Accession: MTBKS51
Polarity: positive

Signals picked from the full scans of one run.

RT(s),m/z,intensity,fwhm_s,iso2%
934,541.421,5.6e1,6,-
934,638.631,5.3e1,5,-
934,690.652,4.5e1,12,-
935,618.560,1.2e2,4,-
935,600.519,1.2e2,13,-
935,491.418,8.8e1,20,-
935,581.553,8.6e1,16,-
935,425.361,6.4e1,10,-
935,245.876,6.1e1,28,-
935,672.609,6.0e1,3,-
935,540.410,5.7e1,4,-
935,659.498,5.4e1,4,-
935,421.331,5.2e1,5,-
935,691.662,4.2e1,4,-
935,523.480,1.5e2,11,-
935,335.273,1.1e2,5,-
935,571.465,9.5e1,6,-
935,545.459,8.6e1,19,-
935,593.556,7.7e1,5,-
935,439.376,6.4e1,13,-
935,437.363,5.7e1,9,-
935,583.562,5.1e1,3,-
936,464.403,9.8e1,12,-
936,505.435,9.2e1,43,-
936,607.567,8.3e1,6,-
936,599.403,5.5e1,9,-
936,460.367,5.0e1,15,-
936,486.483,4.4e1,9,-
936,542.430,1.3e2,11,-
936,612.513,9.7e1,5,-
936,483.450,9.3e1,9,-
936,624.606,8.7e1,7,-
936,589.529,7.7e1,3,-
936,619.580,6.2e1,5,-
936,658.603,4.5e1,2,-
936,730.520,4.2e1,4,-
936,352.292,4.2e1,7,-
937,509.469,1.5e2,14,-
937,658.481,1.3e2,5,-
937,617.541,8.5e1,6,-
937,449.369,8.0e1,7,-
937,609.581,7.8e1,11,-
937,500.499,5.4e1,3,-
937,141.957,5.0e1,6,-
937,485.481,4.9e1,6,-
937,453.767,4.8e1,8,-
937,371.269,4.4e1,16,-
937,445.306,1.1e2,5,-
937,647.594,5.9e1,9,-
937,474.384,5.8e1,12,-
938,636.615,1.0e2,4,-
938,422.358,6.9e1,5,-
938,646.599,1.1e2,7,-
938,476.403,8.6e1,8,-
938,384.335,6.6e1,12,-
938,569.557,5.3e1,8,-
939,572.415,9.6e1,6,-
939,401.271,9.5e1,6,-
939,644.580,9.4e1,19,-
939,650.614,9.4e1,4,-
939,610.592,9.1e1,4,-
939,568.445,5.7e1,11,-
939,442.418,5.4e1,10,-
939,678.646,5.2e1,3,-
939,394.337,4.2e1,5,-
939,563.511,1.5e2,21,-
939,495.451,1.3e2,46,-
939,587.506,8.4e1,7,-
939,146.980,7.7e1,12,-
939,619.567,7.3e1,5,-
939,641.531,7.3e1,4,-
939,459.329,6.9e1,9,-
939,513.396,6.1e1,4,-
939,380.315,5.9e1,15,-
939,433.334,5.7e1,10,-
940,554.541,1.4e2,6,-
940,558.472,1.3e2,5,-
940,575.506,1.2e2,23,-
940,452.400,1.2e2,13,-
940,529.412,1.0e2,14,-
940,465.390,9.3e1,10,-
940,479.417,9.0e1,5,-
940,686.617,6.3e1,8,-
940,501.394,6.1e1,6,-
940,371.263,5.0e1,6,-
940,556.566,4.5e1,4,-
940,589.518,1.1e2,3,-
940,401.276,1.1e2,28,-
940,599.502,7.5e1,3,-
940,469.430,7.2e1,4,-
940,142.990,4.8e1,24,-
940,434.351,4.6e1,3,-
940,596.485,4.6e1,5,-
941,509.459,1.3e2,5,-
941,591.537,1.1e2,25,-
941,498.382,1.1e2,27,-
941,467.414,7.8e1,4,-
941,443.323,7.4e1,11,-
941,631.564,6.0e1,10,-
941,336.287,4.3e1,5,-
941,573.485,9.1e1,6,-
941,640.545,7.4e1,2,-
941,609.590,7.1e1,3,-
941,685.250,7.1e1,5,-
941,678.226,4.2e1,9,-
942,450.389,8.1e1,17,-
942,543.431,7.5e1,13,-
942,460.355,5.0e1,3,-
942,624.612,9.7e1,5,-
942,595.569,8.3e1,17,-
942,568.456,7.0e1,4,-
942,583.573,5.0e1,8,-
942,675.632,4.9e1,7,-
942,426.383,4.5e1,5,-
943,671.266,1.5e2,7,-
943,466.408,1.5e2,6,-
943,423.340,1.0e2,15,-
943,502.418,8.9e1,9,-
943,617.548,8.2e1,4,-
943,282.269,6.0e1,17,-
943,675.617,5.9e1,6,-
943,429.303,5.0e1,13,-
943,569.565,5.0e1,4,-
943,415.290,4.9e1,10,-
943,553.417,4.7e1,5,-
943,645.592,4.7e1,4,-
943,445.312,1.2e2,14,-
943,533.460,1.1e2,11,-
943,465.385,9.3e1,3,-
943,555.538,9.0e1,8,-
943,437.356,7.6e1,5,-
943,582.457,5.2e1,4,-
944,539.512,1.4e2,19,-
944,438.377,1.3e2,18,-
944,497.469,1.2e2,15,-
944,424.355,1.1e2,23,-
944,601.506,1.1e2,5,-
944,102.127,1.0e2,48,-
944,366.305,8.4e1,14,-
944,684.569,8.3e1,3,-
944,421.337,8.2e1,8,-
944,436.365,7.4e1,13,-
944,676.634,7.3e1,12,-
944,455.407,6.7e1,3,-
944,661.610,6.4e1,23,-
944,336.285,4.9e1,4,-
944,354.283,4.5e1,7,-
944,471.343,4.3e1,4,-
944,511.480,1.4e2,30,-
944,426.392,5.1e1,4,-
944,702.651,4.5e1,10,-
944,691.247,4.3e1,4,-
945,509.466,1.5e2,7,-
945,568.552,1.4e2,19,-
945,658.487,1.3e2,10,-
945,396.211,1.1e2,3,-
945,662.612,9.2e1,11,-
945,554.436,9.1e1,12,-
945,488.397,8.3e1,8,-
945,633.580,7.7e1,13,-
945,527.406,7.3e1,13,-
945,616.445,7.2e1,7,-
945,746.530,7.1e1,7,-
945,637.245,6.6e1,4,-
945,672.619,6.1e1,6,-
945,647.600,6.1e1,6,-
945,637.614,5.2e1,7,-
945,634.593,1.4e2,17,-
945,557.448,1.2e2,8,-
945,702.505,1.1e2,13,-
945,516.424,1.0e2,14,-
945,660.609,9.9e1,38,-
945,599.493,8.6e1,8,-
945,456.434,8.5e1,8,-
945,421.334,8.2e1,29,-
945,435.350,8.2e1,28,-
945,515.404,7.7e1,19,-
945,499.372,7.5e1,5,-
945,513.503,7.1e1,13,-
945,688.624,6.4e1,5,-
945,485.474,5.5e1,18,-
945,434.349,5.5e1,4,-
945,457.330,5.4e1,7,-
945,617.433,5.3e1,5,-
945,313.234,5.1e1,4,-
945,217.099,4.6e1,12,-
945,472.470,4.2e1,4,-
946,549.494,1.6e2,33,-
946,600.510,1.6e2,7,-
946,470.450,1.1e2,12,-
946,354.183,8.8e1,5,-
946,411.342,7.5e1,12,-
946,363.267,6.7e1,6,-
946,499.490,6.6e1,6,-
946,657.562,6.3e1,4,-
946,540.415,5.9e1,10,-
946,619.419,5.4e1,4,-
946,660.460,5.3e1,5,-
946,535.481,1.5e2,20,-
946,598.509,1.3e2,11,-
946,485.366,1.1e2,23,-
946,646.594,1.1e2,11,-
946,543.435,9.8e1,3,-
946,527.410,8.6e1,7,-
946,437.363,8.2e1,5,-
946,670.585,8.2e1,5,-
946,609.582,7.9e1,3,-
946,357.251,7.9e1,8,-
946,587.511,7.6e1,5,-
946,397.329,6.9e1,14,-
946,641.536,6.6e1,5,-
946,541.416,6.6e1,6,-
946,446.344,5.8e1,5,-
946,407.326,5.6e1,18,-
946,409.340,5.0e1,3,-
947,582.566,1.3e2,28,-
947,484.470,1.3e2,33,-
947,497.464,1.2e2,9,-
947,527.514,8.8e1,36,-
947,354.187,8.3e1,4,-
947,703.513,6.8e1,4,-
947,442.422,5.4e1,8,-
947,683.572,4.6e1,5,-
947,431.315,4.3e1,23,-
947,591.535,1.4e2,7,-
947,558.478,1.4e2,6,-
947,596.580,1.2e2,8,-
947,475.374,9.3e1,7,-
947,585.494,9.2e1,10,-
947,503.409,8.1e1,7,-
947,621.582,7.9e1,26,-
947,685.530,6.3e1,4,-
947,474.377,6.2e1,4,-
947,514.512,6.2e1,11,-
947,409.920,5.1e1,6,-
947,696.610,4.8e1,6,-
947,567.430,4.8e1,2,-
947,932.604,4.4e1,8,-
948,593.551,1.4e2,12,-
948,584.480,1.3e2,6,-
948,465.395,1.2e2,7,-
948,603.530,1.1e2,12,-
948,490.409,1.0e2,4,-
948,436.361,9.2e1,2,-
948,243.882,9.2e1,13,-
948,448.372,6.7e1,13,-
948,460.363,6.5e1,6,-
948,644.452,6.1e1,4,-
948,555.422,5.6e1,4,-
948,632.419,5.2e1,5,-
948,429.314,4.9e1,5,-
948,393.204,4.7e1,6,-
948,573.464,1.6e2,9,-
948,601.515,1.0e2,7,-
948,476.399,9.7e1,8,-
948,654.565,9.0e1,10,-
948,674.615,8.4e1,7,-
948,501.385,8.0e1,6,-
948,623.606,7.8e1,7,-
948,448.366,7.6e1,8,-
948,499.382,7.2e1,12,-
948,394.331,5.9e1,7,-
948,663.436,4.5e1,5,-
948,393.317,4.2e1,3,-
949,509.458,1.5e2,4,-
949,575.504,1.4e2,25,-
949,406.916,1.3e2,10,-
949,396.324,1.3e2,23,-
949,581.553,1.2e2,26,-
949,493.428,1.1e2,26,-
949,644.573,1.1e2,8,-
949,640.549,1.0e2,3,-
949,447.347,9.6e1,24,-
949,555.546,8.9e1,9,-
949,463.378,8.8e1,4,-
949,746.528,8.6e1,18,-
949,462.380,8.5e1,13,-
949,541.405,6.4e1,9,-
949,690.652,6.0e1,4,-
949,353.276,5.7e1,5,-
949,556.555,5.6e1,5,-
949,398.207,5.4e1,3,-
949,407.924,5.0e1,5,-
949,341.275,4.6e1,9,-
949,530.439,1.3e2,8,-
949,495.448,1.1e2,17,-
949,424.352,1.1e2,8,-
949,648.619,1.1e2,5,-
949,464.398,1.1e2,33,-
949,543.426,9.6e1,7,-
949,450.382,9.5e1,15,-
949,607.565,9.3e1,10,-
949,379.293,9.2e1,18,-
949,467.409,7.9e1,5,-
949,433.334,7.8e1,17,-
949,422.353,7.7e1,21,-
949,291.245,7.2e1,13,-
949,671.574,5.7e1,6,-
949,273.158,5.4e1,7,-
949,665.635,5.3e1,6,-
949,349.274,4.7e1,5,-
949,352.293,4.7e1,6,-
950,615.493,1.4e2,3,-
950,335.269,1.2e2,20,-
950,487.365,8.7e1,19,-
950,439.375,8.0e1,12,-
950,698.586,7.6e1,5,-
950,663.624,7.2e1,15,-
950,282.274,5.9e1,4,-
950,694.581,4.8e1,6,-
950,351.260,4.6e1,3,-
950,559.476,1.1e2,23,-
950,542.540,6.3e1,11,-
950,384.334,4.1e1,4,-
951,610.591,1.3e2,5,-
951,571.449,1.3e2,9,-
951,452.394,1.2e2,18,-
951,491.406,1.1e2,11,-
951,503.400,9.7e1,4,-
951,453.383,9.2e1,5,-
951,411.349,8.9e1,11,-
951,582.459,6.8e1,11,-
951,377.293,6.8e1,4,-
951,313.230,6.6e1,20,-
951,486.480,5.0e1,11,-
951,652.539,5.0e1,5,-
951,628.526,1.5e2,5,-
951,438.370,1.4e2,21,-
951,632.573,1.3e2,5,-
951,642.545,1.2e2,5,-
951,561.493,1.1e2,3,-
951,481.432,1.1e2,38,-
951,824.525,6.9e1,3,-
951,678.222,4.8e1,7,-
952,615.500,1.3e2,4,-
952,530.447,1.0e2,5,-
952,626.546,9.4e1,6,-
952,397.329,6.1e1,3,-
952,365.273,6.1e1,12,-
952,354.278,6.0e1,4,-
952,652.637,5.8e1,9,-
952,716.516,5.7e1,6,-
952,644.472,5.7e1,6,-
952,718.671,5.4e1,3,-
952,781.489,5.3e1,10,-
952,455.422,4.9e1,6,-
952,691.641,4.6e1,6,-
952,656.542,1.2e2,5,-
952,149.023,5.3e1,71,-
952,678.214,4.3e1,5,-
953,521.459,1.4e2,45,-
953,380.200,1.4e2,7,-
953,634.590,1.3e2,11,-
953,465.388,1.1e2,7,-
953,451.378,9.9e1,24,-
953,366.308,9.6e1,11,-
953,613.505,8.0e1,7,-
953,473.353,7.9e1,5,-
953,462.388,7.6e1,6,-
953,223.986,7.6e1,16,-
953,415.290,6.4e1,8,-
953,428.401,4.2e1,3,-
953,547.479,1.2e2,48,-
953,396.320,1.2e2,4,-
953,425.355,7.4e1,5,-
953,461.358,7.3e1,11,-
953,474.385,6.7e1,4,-
953,712.609,5.9e1,5,-
953,621.245,5.2e1,15,-
953,141.958,4.8e1,6,-
953,419.323,4.8e1,3,-
954,600.517,1.5e2,15,-
954,556.437,1.5e2,10,-
954,454.358,1.1e2,4,-
954,545.450,1.0e2,8,-
954,512.389,1.0e2,25,-
954,676.627,9.4e1,5,-
954,513.493,8.3e1,19,-
954,382.194,8.0e1,6,-
954,514.410,6.3e1,7,-
954,528.535,5.7e1,6,-
954,381.209,5.6e1,7,-
954,371.278,5.3e1,13,-
954,660.466,5.1e1,4,-
954,648.608,1.3e2,31,-
954,479.413,1.0e2,13,-
954,649.602,7.6e1,10,-
954,611.606,4.9e1,5,-
954,511.364,4.4e1,7,-
955,702.511,1.3e2,12,-
955,497.462,1.2e2,19,-
955,624.613,1.1e2,9,-
955,517.427,1.0e2,31,-
955,553.379,9.4e1,7,-
955,686.613,7.9e1,5,-
955,652.627,7.7e1,4,-
955,674.629,7.5e1,5,-
955,623.595,7.1e1,4,-
955,682.600,6.3e1,4,-
955,782.535,4.5e1,3,-
